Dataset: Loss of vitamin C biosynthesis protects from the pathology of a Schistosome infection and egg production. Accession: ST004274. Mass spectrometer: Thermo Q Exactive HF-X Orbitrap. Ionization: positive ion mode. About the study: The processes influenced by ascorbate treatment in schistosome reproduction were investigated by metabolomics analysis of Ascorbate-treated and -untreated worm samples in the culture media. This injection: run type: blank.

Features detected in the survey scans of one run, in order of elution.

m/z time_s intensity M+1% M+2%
546.398 469 1.8e5 - -
223.128 469 1.7e5 - -
430.087 469 1.1e5 - -
239.094 469 8.4e4 - -
111.091 469 8.2e4 - -
297.158 469 7.7e4 - -
199.001 469 7.7e4 - -
155.042 470 1.1e6 - -
352.171 470 1.0e6 13 -
86.060 470 7.3e5 - -
550.159 470 5.5e5 24 -
171.016 470 4.1e5 - -
657.272 470 2.9e5 44 -
117.066 470 1.8e5 - -
114.055 470 1.7e5 - -
211.136 470 1.7e5 - -
213.123 470 1.3e5 - -
74.061 470 1.1e5 - -
87.055 471 9.9e5 - -
203.113 471 6.0e5 - -
177.024 471 5.3e5 - -
628.135 471 2.3e5 - -
333.168 471 2.2e5 - -
378.125 471 2.1e5 - -
110.060 471 1.6e5 - -
76.027 471 1.6e5 - -
112.075 471 8.9e4 - -
117.102 471 8.5e4 - -
468.167 472 5.3e5 25 -
212.152 472 2.3e5 - -
224.112 472 2.3e5 - -
177.025 472 2.1e5 - -
403.181 472 1.9e5 - -
266.122 472 1.8e5 - -
76.051 472 1.6e5 - -
127.050 472 1.2e5 - -
180.086 472 1.1e5 - -
74.024 472 1.1e5 - -
206.991 472 9.6e4 - -
138.055 472 8.1e4 - -
391.283 472 5.6e4 - -
214.090 474 9.2e5 - -
118.061 474 6.5e5 - -
456.199 474 3.0e5 - -
463.145 474 2.6e5 - -
147.044 474 1.6e5 - -
284.133 474 1.6e5 - -
346.159 474 1.5e5 - -
423.181 474 1.1e5 - -
171.095 474 8.9e4 - -
210.087 474 8.4e4 - -
248.112 474 8.3e4 - -
182.081 474 7.8e4 - -
151.096 474 6.4e4 - -
165.113 474 6.2e4 - -
154.087 474 5.8e4 - -
276.166 475 1.4e6 9 -
158.081 475 1.9e5 - -
185.091 475 1.4e5 - -
214.006 475 1.3e5 - -
406.192 475 1.0e5 - -
229.979 475 1.0e5 - -
195.122 475 9.6e4 - -
111.074 475 9.1e4 - -
225.042 475 6.6e4 - -
177.094 476 3.2e5 - -
175.107 476 1.7e5 - -
98.060 476 1.3e5 - -
117.074 476 1.1e5 - -
383.040 476 1.0e5 - -
314.146 476 9.2e4 - -
176.102 477 1.3e6 - -
192.024 477 5.5e5 - -
150.013 477 2.6e5 - -
216.062 477 1.2e5 - -
249.095 477 1.1e5 - -
576.299 477 7.0e4 - -
212.109 477 6.9e4 - -
194.052 477 5.3e4 - -
184.062 477 5.3e4 - -
352.062 478 1.2e5 - -
103.058 478 1.0e5 - -
122.071 478 9.2e4 - -
88.039 479 1.2e6 - -
405.188 479 5.9e5 - -
212.101 479 4.3e5 - -
106.052 479 2.1e5 - -
106.030 479 1.6e5 - -
294.147 479 1.1e5 - -
261.087 479 1.0e5 - -
107.047 479 5.7e4 - -
94.045 479 5.7e4 - -
131.117 480 1.5e6 7 -
134.044 480 1.2e6 - -
144.982 480 9.6e5 - -
107.053 480 3.9e5 11 -
212.037 480 2.1e5 - -
187.126 480 1.6e5 - -
195.122 480 9.9e4 - -
122.056 480 9.8e4 - -
171.112 482 1.3e6 - -
212.099 482 4.4e5 - -
383.216 482 1.2e5 - -
170.128 482 8.8e4 - -
76.076 482 5.3e4 - -
188.092 482 5.2e4 - -
130.086 483 1.6e5 - -
347.093 483 1.5e5 - -
234.096 483 1.0e5 - -
448.164 483 8.1e4 - -
95.085 483 7.6e4 - -
540.329 483 7.1e4 - -
198.084 484 7.7e5 8 -
214.058 484 5.9e5 - -
149.024 484 1.7e5 - -
322.076 484 8.6e4 - -
257.149 484 7.5e4 - -
112.050 484 6.6e4 - -
252.107 485 1.2e5 - -
113.071 486 5.6e5 - -
246.155 486 5.0e5 - -
86.096 486 4.5e5 - -
184.073 486 2.5e5 - -
249.163 486 1.7e5 - -
365.206 486 1.1e5 - -
212.077 486 1.1e5 - -
200.128 486 8.8e4 - -
178.086 486 8.7e4 - -
183.061 486 7.5e4 - -
138.091 486 6.5e4 - -
166.097 486 5.8e4 - -
177.099 486 5.0e4 - -
171.112 487 1.4e6 - -
201.086 487 6.3e5 - -
109.076 487 3.4e5 - -
230.139 487 2.1e5 - -
244.129 487 1.2e5 - -
245.122 487 1.0e5 - -
373.170 487 9.6e4 - -
233.914 487 6.3e4 - -
330.128 487 5.8e4 - -
387.086 488 1.9e5 - -
423.062 488 1.8e5 - -
765.177 488 1.2e5 - -
485.052 488 1.1e5 - -
70.066 488 9.5e4 - -
369.121 488 9.0e4 - -
699.253 488 8.4e4 - -
205.081 490 8.4e5 - -
520.123 490 1.4e5 - -
616.174 490 1.3e5 - -
441.033 490 9.5e4 - -
213.093 490 7.7e4 - -
139.050 490 6.0e4 - -
148.093 491 4.9e5 - -
148.056 491 4.5e5 - -
259.092 491 3.0e5 - -
707.219 491 2.5e5 - -
715.205 491 2.2e5 - -
175.071 491 2.1e5 - -
127.039 491 1.6e5 - -
131.034 491 1.5e5 - -
439.036 491 1.4e5 - -
129.102 491 1.3e5 - -
403.060 491 1.1e5 - -
226.037 491 1.1e5 - -
134.081 491 9.5e4 - -
190.107 491 9.2e4 - -
202.179 491 9.0e4 - -
241.129 491 8.4e4 - -
572.095 491 8.4e4 - -
146.980 492 4.1e5 - -
148.050 492 3.3e5 - -
148.067 492 2.8e5 - -
469.077 492 2.5e5 - -
148.066 492 2.0e5 - -
320.144 492 2.0e5 - -
124.039 492 1.6e5 - -
295.095 492 1.6e5 - -
277.061 492 1.5e5 - -
214.098 492 1.4e5 - -
122.106 492 9.9e4 - -
212.113 492 9.7e4 - -
85.029 492 9.4e4 - -
300.472 492 8.8e4 - -
267.094 492 8.6e4 - -
189.073 492 8.5e4 - -
118.065 492 8.2e4 - -
512.143 492 7.5e4 - -
170.096 492 5.8e4 - -
230.149 492 5.6e4 - -
158.154 492 5.5e4 - -
171.076 493 5.7e5 - -
576.191 493 4.2e5 35 -
490.175 493 3.8e5 23 -
456.199 493 3.7e5 - -
227.102 493 3.4e5 - -
534.139 493 3.1e5 - -
258.144 493 2.3e5 - -
731.179 493 1.9e5 - -
308.090 493 1.8e5 - -
556.120 493 1.7e5 - -
464.122 493 1.5e5 - -
257.053 493 1.5e5 - -
233.112 493 1.5e5 - -
227.063 493 1.4e5 - -
252.143 493 1.4e5 - -
147.587 493 1.2e5 - -
204.994 493 1.0e5 - -
663.451 493 9.6e4 - -
143.081 493 9.0e4 - -
138.066 493 8.9e4 - -
231.133 493 8.7e4 - -
213.093 493 8.6e4 - -
204.086 493 8.6e4 - -
94.065 493 7.8e4 - -
351.139 493 7.5e4 - -
528.124 493 7.0e4 - -
77.828 493 6.0e4 - -
161.128 493 5.6e4 - -
91.275 493 5.5e4 - -
124.087 494 6.1e5 - -
192.024 494 5.6e5 - -
207.998 494 3.1e5 - -
226.179 494 2.8e5 - -
346.019 494 2.4e5 - -
225.413 494 2.4e5 - -
331.044 494 2.3e5 - -
244.165 494 2.2e5 - -
212.152 494 2.1e5 - -
332.144 494 1.9e5 - -
194.084 494 1.7e5 - -
241.079 494 1.6e5 - -
149.057 494 1.6e5 - -
272.171 494 1.5e5 - -
550.113 494 1.5e5 - -
221.112 494 1.4e5 - -
271.089 494 1.2e5 - -
423.181 494 1.0e5 - -
361.057 494 9.6e4 - -
212.164 494 7.8e4 - -
77.884 494 7.3e4 - -
77.873 494 6.9e4 - -
400.243 494 6.6e4 - -
85.028 495 8.1e5 - -
212.101 495 3.9e5 - -
343.122 495 1.5e5 - -
383.040 495 1.4e5 - -
202.107 495 1.3e5 - -
325.112 495 1.1e5 - -
168.068 495 1.0e5 - -
547.054 495 9.0e4 - -
105.074 495 8.1e4 - -
249.107 496 6.4e5 - -
214.005 496 1.5e5 - -
228.195 496 1.2e5 - -
206.077 496 7.5e4 - -
97.028 498 2.5e5 - -
231.097 498 2.2e5 - -
405.198 498 1.2e5 - -
114.073 498 1.1e5 - -
195.122 498 1.1e5 - -
301.222 498 9.8e4 - -
115.086 498 6.9e4 - -
277.138 498 6.7e4 - -
188.091 498 5.6e4 - -
162.076 499 3.7e5 - -
286.150 499 2.4e5 - -
245.076 499 1.3e5 - -
145.049 499 9.9e4 - -
298.052 499 7.3e4 - -
277.149 500 1.2e5 - -
336.139 500 9.7e4 - -
156.072 500 9.3e4 - -
215.964 500 8.2e4 - -
171.149 501 1.3e6 - -
124.087 501 5.2e5 - -
118.083 501 1.1e5 - -
476.159 501 9.8e4 - -
272.134 501 7.9e4 - -
141.065 501 7.3e4 - -
213.093 501 7.1e4 - -
262.150 502 5.8e5 - -
178.008 502 5.0e5 - -
212.038 502 1.2e5 - -
182.190 502 5.8e4 - -
88.039 503 1.0e6 - -
72.081 503 4.2e5 - -
289.161 503 2.8e5 - -
193.982 503 2.8e5 - -
212.102 503 1.8e5 - -
199.043 503 1.8e5 - -
199.990 503 1.5e5 - -
370.982 503 9.0e4 - -
116.034 503 7.8e4 - -
136.075 503 6.0e4 - -
215.017 503 5.8e4 - -
156.041 504 9.0e4 - -
212.087 504 8.9e4 - -
241.081 504 8.2e4 - -
177.061 504 8.0e4 - -
257.052 504 7.9e4 - -
560.326 504 5.6e4 - -
201.086 506 8.7e5 - -
164.073 506 1.0e5 - -
242.076 507 6.2e5 14 -
234.144 507 3.4e5 - -
298.100 507 1.7e5 - -
118.084 507 7.5e4 - -
259.092 508 4.1e5 - -
72.081 508 1.1e5 - -
249.045 508 7.2e4 - -
303.176 509 3.9e5 - -
261.155 509 3.2e5 - -
422.124 509 2.6e5 - -
278.986 509 2.1e5 - -
113.090 509 1.4e5 - -
227.063 509 1.2e5 - -
300.968 509 1.1e5 - -
315.079 509 9.2e4 - -
438.099 509 9.2e4 - -
112.075 509 7.2e4 - -
90.075 509 6.2e4 - -
267.097 509 6.2e4 - -
98.071 509 5.8e4 - -
331.044 510 1.1e6 10 -
372.070 510 2.1e5 - -
220.081 510 1.6e5 - -
293.096 510 1.3e5 - -
306.976 510 8.8e4 - -
375.007 510 8.0e4 - -
187.071 510 6.7e4 - -
329.091 510 6.3e4 - -
444.107 510 5.9e4 - -
382.133 511 5.2e5 17 -
346.019 511 4.3e5 - -
400.143 511 3.9e5 19 -
275.170 511 3.0e5 13 -
212.101 511 2.1e5 - -
284.994 511 1.5e5 - -
368.999 511 1.1e5 - -
322.949 511 8.2e4 - -
368.001 511 7.5e4 - -
328.061 511 6.5e4 - -
90.107 511 5.3e4 - -
263.012 513 5.5e5 - -
353.025 513 2.2e5 - -
144.927 513 1.9e5 - -
74.061 513 8.0e4 - -
285.118 514 4.8e5 13 -
431.084 514 5.8e4 - -
308.090 514 5.6e4 - -
123.079 514 5.5e4 - -
208.117 514 5.0e4 - -
83.074 514 4.9e4 - -
249.107 515 7.6e5 12 -
218.124 515 1.5e5 - -
271.089 515 1.1e5 - -
336.138 515 1.0e5 - -
290.145 516 1.6e5 - -
202.070 516 5.8e4 - -
310.112 517 7.4e4 - -
225.042 517 7.3e4 - -
315.066 517 6.0e4 - -
245.076 518 2.6e5 - -
96.922 518 1.1e5 - -
118.084 518 1.0e5 - -
236.072 518 7.0e4 - -
262.037 518 6.6e4 - -
203.052 518 6.1e4 - -
182.190 518 5.5e4 - -
262.139 519 3.8e5 - -
81.045 519 2.5e5 - -
128.953 519 2.2e5 - -
156.073 519 1.5e5 - -
212.103 519 1.1e5 - -
277.138 519 1.1e5 - -
239.148 519 1.0e5 - -
257.074 519 1.0e5 - -
200.127 519 6.6e4 - -
156.089 519 5.9e4 - -
156.064 519 5.0e4 - -
248.953 519 5.0e4 - -
244.190 521 5.7e4 - -
173.091 521 5.7e4 - -
118.089 522 1.3e5 - -
139.086 522 1.0e5 - -
110.073 522 6.1e4 - -
235.092 523 1.1e6 9 -
258.108 523 3.6e5 - -
284.084 523 3.4e5 - -
210.997 523 2.9e5 - -
298.100 523 2.1e5 - -
314.073 523 2.0e5 - -
300.058 523 1.4e5 - -
226.971 523 1.4e5 - -
225.412 523 1.1e5 - -
306.066 523 6.3e4 - -
262.103 524 1.4e6 - -
125.071 524 6.0e5 - -
